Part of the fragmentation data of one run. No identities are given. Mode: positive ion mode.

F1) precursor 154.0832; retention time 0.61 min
154.0857 ... 100
135.0115 ... 13
127.0042 ... 11
114.0567 ... 16
110.0694 ... 31
110.0343 ... 18

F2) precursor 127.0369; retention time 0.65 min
127.0385 ... 80
116.9743 ... 9
109.0253 ... 23
108.9882 ... 14
85.0441 ... 5
84.9590 ... 100
83.0056 ... 13

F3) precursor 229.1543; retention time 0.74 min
229.1564 ... 100
212.0817 ... 9
207.0190 ... 5
204.9772 ... 8
190.9634 ... 9
186.9453 ... 5
179.0232 ... 7
168.0592 ... 10
162.0094 ... 9
161.0202 ... 5
159.9698 ... 7
155.9763 ... 7
145.0393 ... 6
144.0944 ... 4
142.0858 ... 17
128.9519 ... 9
126.0891 ... 9
125.0760 ... 6
124.0771 ... 7
118.9418 ... 5
97.9706 ... 11
81.0709 ... 6

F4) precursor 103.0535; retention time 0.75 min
103.0541 ... 100
84.9589 ... 26
84.9168 ... 8
79.0181 ... 7
77.0350 ... 8

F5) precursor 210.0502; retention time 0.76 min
210.0489 ... 18
199.0469 ... 10
195.1304 ... 11
193.0717 ... 11
192.0676 ... 100
190.9082 ... 13
181.0248 ... 16
175.0596 ... 12
164.9654 ... 15
163.0305 ... 11
153.0519 ... 21
150.1012 ... 11
149.1349 ... 13
148.9453 ... 13
146.0605 ... 25
145.0176 ... 24
136.0774 ... 40
120.0446 ... 17
106.9934 ... 12
102.9702 ... 13
94.0676 ... 36
93.9372 ... 19

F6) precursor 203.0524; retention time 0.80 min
203.0558 ... 68
188.0717 ... 58
181.0385 ... 12
179.0005 ... 25
177.9825 ... 12
162.0038 ... 13
159.9691 ... 74
159.0246 ... 12
157.0878 ... 14
146.0591 ... 26
142.9991 ... 12
142.9798 ... 26
141.9585 ... 100
136.9530 ... 38
134.9783 ... 18
132.9793 ... 14
130.9702 ... 19
118.9434 ... 12
106.9430 ... 20
102.9721 ... 15
92.9470 ... 11
84.9587 ... 52

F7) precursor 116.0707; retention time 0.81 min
116.0719 ... 100
116.0516 ... 4
115.9682 ... 6
115.0939 ... 6
115.0728 ... 5

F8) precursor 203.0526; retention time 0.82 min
203.0501 ... 60
193.0067 ... 17
188.0673 ... 100
186.9546 ... 16
177.0161 ... 16
161.0093 ... 26
159.9674 ... 87
159.0926 ... 55
146.0613 ... 59
145.0657 ... 22
144.9922 ... 19
141.9571 ... 31
136.9537 ... 34
136.0640 ... 18
130.9692 ... 19
125.9926 ... 17
118.9427 ... 95
116.9756 ... 27
102.9370 ... 16
98.9700 ... 22
97.9688 ... 31
84.9587 ... 84

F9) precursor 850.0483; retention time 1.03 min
850.0579 ... 38
809.0059 ... 26
807.9996 ... 100
715.0215 ... 20
706.4990 ... 17
669.0652 ... 18
544.9838 ... 16
485.0220 ... 22
467.7114 ... 24
454.9338 ... 16
431.9437 ... 18
314.9756 ... 17
267.0114 ... 16
247.9306 ... 16
246.9258 ... 19
245.9367 ... 18
227.9663 ... 17
221.9469 ... 26
212.9164 ... 15
203.0500 ... 19
193.9976 ... 22
188.0670 ... 15

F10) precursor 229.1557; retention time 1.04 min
229.1590 ... 100
212.1710 ... 9
210.9768 ... 8
186.9613 ... 12
183.0154 ... 11
179.0620 ... 9
177.9818 ... 8
164.9909 ... 8
163.9704 ... 7
162.9752 ... 7
161.0170 ... 9
159.9716 ... 6
143.0853 ... 15
143.0052 ... 15
142.0831 ... 6
137.9423 ... 7
131.9900 ... 14
129.9700 ... 8
122.9396 ... 9
110.9796 ... 6
105.9298 ... 7
85.0261 ... 7

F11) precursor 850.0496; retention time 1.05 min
850.0394 ... 34
810.0188 ... 10
809.0143 ... 17
808.0025 ... 100
749.9056 ... 11
721.9974 ... 14
676.0181 ... 11
610.0565 ... 11
583.9280 ... 11
515.4078 ... 13
471.9298 ... 11
395.0082 ... 11
376.1234 ... 12
330.8589 ... 10
296.8895 ... 11
251.9553 ... 11
246.9185 ... 11
236.9616 ... 20
225.9360 ... 13
193.0445 ... 10
173.0164 ... 11
159.0245 ... 13

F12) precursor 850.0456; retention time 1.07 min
850.0509 ... 15
807.9972 ... 100
773.8026 ... 10
763.0526 ... 8
760.9581 ... 8
628.6221 ... 10
613.9276 ... 9
613.1937 ... 9
455.9294 ... 10
444.9563 ... 10
440.9581 ... 9
379.0155 ... 8
340.9117 ... 10
302.9290 ... 9
291.9198 ... 10
249.8958 ... 8
243.0836 ... 12
227.9233 ... 17
188.0694 ... 10
176.9915 ... 9
173.0513 ... 9
161.0330 ... 9

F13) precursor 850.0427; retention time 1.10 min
850.0391 ... 8
808.9950 ... 9
807.9972 ... 100
730.4338 ... 8
694.0389 ... 13
693.5568 ... 13
558.0004 ... 11
538.0126 ... 12
523.9454 ... 8
483.0042 ... 10
456.0598 ... 11
340.7939 ... 9
333.9184 ... 9
314.9770 ... 11
249.9025 ... 9
245.9284 ... 10
236.9584 ... 12
228.9166 ... 10
218.9336 ... 8
215.0486 ... 9
203.0491 ... 9
175.9860 ... 10

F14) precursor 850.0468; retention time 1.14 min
850.0430 ... 12
809.0135 ... 18
808.8799 ... 14
808.0018 ... 100
743.9874 ... 13
724.3100 ... 12
715.8766 ... 12
697.0858 ... 14
677.9904 ... 16
675.9362 ... 12
567.4117 ... 15
550.1175 ... 19
532.9297 ... 12
473.9690 ... 14
382.9782 ... 14
365.2395 ... 15
360.8846 ... 12
359.0188 ... 21
315.0017 ... 16
289.9473 ... 15
220.0321 ... 12
196.1023 ... 12

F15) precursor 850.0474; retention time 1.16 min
809.0162 ... 17
808.0095 ... 100
765.9795 ... 14
715.0975 ... 13
697.0186 ... 21
675.9758 ... 18
657.9598 ... 12
604.9838 ... 16
591.4208 ... 13
590.1583 ... 20
516.0304 ... 12
455.8368 ... 13
451.9454 ... 12
447.9104 ... 14
337.9527 ... 13
319.9265 ... 13
269.0397 ... 11
265.0185 ... 14
227.0894 ... 12
210.0499 ... 12
203.0521 ... 14
166.0254 ... 15

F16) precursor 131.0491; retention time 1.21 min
131.0497 ... 25
113.0627 ... 7
103.0552 ... 100
102.9701 ... 6
86.0955 ... 15
84.9587 ... 26
77.0362 ... 4

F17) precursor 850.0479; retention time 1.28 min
811.1336 ... 11
807.9996 ... 100
778.0105 ... 20
702.8501 ... 10
700.7986 ... 9
676.9754 ... 10
675.9827 ... 17
638.0768 ... 12
589.9567 ... 18
587.1190 ... 11
586.9301 ... 10
555.0337 ... 9
528.9236 ... 15
512.1093 ... 13
432.9722 ... 11
432.9254 ... 12
420.8197 ... 11
369.0078 ... 11
298.8308 ... 10
226.9088 ... 14
225.0768 ... 9
167.9327 ... 10

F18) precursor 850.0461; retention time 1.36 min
809.9989 ... 10
808.9938 ... 26
808.0054 ... 100
757.5041 ... 11
734.8622 ... 14
658.9373 ... 11
629.9083 ... 12
612.9646 ... 10
543.9592 ... 12
518.9845 ... 11
451.9604 ... 13
444.9137 ... 12
431.9453 ... 11
406.0435 ... 10
388.9866 ... 11
349.0018 ... 14
340.9320 ... 10
278.9037 ... 11
249.8339 ... 12
249.0618 ... 11
248.9178 ... 11
200.0561 ... 12

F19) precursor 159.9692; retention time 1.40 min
159.9679 ... 100
142.0625 ... 14
141.9614 ... 78
141.0916 ... 16
131.9774 ... 25
128.0321 ... 17
121.0366 ... 11
118.9433 ... 15
118.0660 ... 14
115.9817 ... 19
114.9686 ... 20
113.9620 ... 46
112.9587 ... 13
100.9375 ... 12
100.0235 ... 19
99.0786 ... 12
99.0561 ... 19
97.9681 ... 65
92.9466 ... 14
90.9458 ... 23
88.9302 ... 11
84.9616 ... 13

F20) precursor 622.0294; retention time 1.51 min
622.0287 ... 100
540.0054 ... 11
477.9881 ... 4
476.9850 ... 3
455.9892 ... 3
413.9914 ... 2
391.9680 ... 2
353.9530 ... 2
331.9565 ... 2
329.9557 ... 2
323.0248 ... 2
292.9265 ... 2
290.9512 ... 2
287.9496 ... 2
267.9418 ... 3
252.9217 ... 2
250.9099 ... 2
247.9356 ... 2
246.9193 ... 3
245.9331 ... 3
232.9239 ... 2
182.9671 ... 2

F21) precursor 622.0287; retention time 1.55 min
622.0281 ... 100
540.0046 ... 11
482.4796 ... 2
476.9975 ... 2
475.9876 ... 4
413.9813 ... 2
393.9673 ... 4
391.9629 ... 2
374.0308 ... 2
329.9515 ... 2
311.0043 ... 2
309.9545 ... 2
299.2613 ... 2
269.9308 ... 2
267.9378 ... 2
245.9409 ... 3
243.9382 ... 4
228.9092 ... 3
225.9292 ... 2
212.9555 ... 2
186.9582 ... 2
167.9367 ... 2

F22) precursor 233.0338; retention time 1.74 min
218.9425 ... 16
210.9721 ... 11
206.9419 ... 12
193.0092 ... 15
183.0379 ... 13
181.0398 ... 17
176.9485 ... 15
174.9874 ... 18
163.0231 ... 20
162.0002 ... 12
160.8867 ... 12
149.1290 ... 14
145.9927 ... 12
143.9971 ... 12
130.0160 ... 19
128.9829 ... 12
125.9901 ... 28
123.0814 ... 14
113.9626 ... 23
112.1123 ... 14
98.9788 ... 13
84.9598 ... 100

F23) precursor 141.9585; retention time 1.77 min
141.9595 ... 6
131.9746 ... 15
128.9380 ... 7
126.9701 ... 11
122.0478 ... 12
120.9658 ... 12
117.0569 ... 13
115.0610 ... 11
113.9649 ... 100
112.9549 ... 29
110.0198 ... 13
100.9316 ... 13
100.0378 ... 11
99.9482 ... 9
97.9676 ... 87
95.0888 ... 18
93.0196 ... 15
84.9585 ... 23
84.0454 ... 14
84.0362 ... 14
83.0221 ... 58
74.9737 ... 10

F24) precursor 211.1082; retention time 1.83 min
211.1074 ... 100
204.9970 ... 8
200.0236 ... 11
195.1235 ... 7
181.0532 ... 6
170.9913 ... 11
167.9730 ... 9
167.0612 ... 7
165.0086 ... 9
151.0949 ... 12
151.0708 ... 7
149.0615 ... 7
147.9476 ... 9
142.9803 ... 10
133.0827 ... 8
121.0966 ... 7
98.0590 ... 8
97.9932 ... 7
96.9952 ... 4
95.0844 ... 7
87.0649 ... 7
80.9925 ... 7

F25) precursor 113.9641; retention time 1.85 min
113.9636 ... 100
101.0178 ... 16
98.0310 ... 18
97.0551 ... 12
86.0709 ... 15

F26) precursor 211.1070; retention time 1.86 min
211.1077 ... 100
194.1078 ... 9
183.9870 ... 5
183.0128 ... 8
170.9397 ... 7
164.0674 ... 10
151.1126 ... 6
150.0793 ... 9
140.9666 ... 9
127.0358 ... 6
126.9538 ... 7
125.9846 ... 26
119.0137 ... 9
118.1123 ... 6
108.9192 ... 9
98.9997 ... 14
80.9891 ... 6

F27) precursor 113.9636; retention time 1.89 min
113.9654 ... 100
97.0659 ... 83
95.0480 ... 48
90.9480 ... 25

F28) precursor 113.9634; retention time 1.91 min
113.9631 ... 100
110.0422 ... 5
104.0279 ... 12
90.9456 ... 9
75.9446 ... 8

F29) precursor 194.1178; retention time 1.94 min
194.1147 ... 100
191.1270 ... 8
178.0254 ... 9
177.1144 ... 8
177.0533 ... 6
159.0318 ... 7
147.0262 ... 15
146.9959 ... 10
136.0518 ... 15
135.0443 ... 20
132.8711 ... 6
131.9771 ... 12
128.9557 ... 9
125.0185 ... 7
124.0392 ... 8
113.9384 ... 7
107.0485 ... 12
85.0284 ... 10

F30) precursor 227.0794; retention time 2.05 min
227.0771 ... 100
225.1079 ... 13
210.0483 ... 11
208.9251 ... 9
205.0190 ... 10
186.9971 ... 11
186.9241 ... 9
185.9582 ... 8
177.1227 ... 10
172.0054 ... 11
163.9392 ... 8
163.1020 ... 9
161.9415 ... 9
155.9751 ... 9
145.9270 ... 8
141.9956 ... 8
139.0853 ... 8
130.0616 ... 9
114.0620 ... 10
111.9663 ... 7
97.9677 ... 22
84.9571 ... 13

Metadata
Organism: Homo sapiens
Mass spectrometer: maXis 4G
Study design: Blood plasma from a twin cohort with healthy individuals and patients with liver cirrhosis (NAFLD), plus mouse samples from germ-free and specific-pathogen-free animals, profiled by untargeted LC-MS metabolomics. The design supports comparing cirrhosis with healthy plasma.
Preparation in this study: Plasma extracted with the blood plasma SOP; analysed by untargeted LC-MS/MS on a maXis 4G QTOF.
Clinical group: healthy
Material: blood plasma
Dataset: Nobel twin study blood plasma
Tags: blood, serum, twins, NAFLD, Cirrhosis
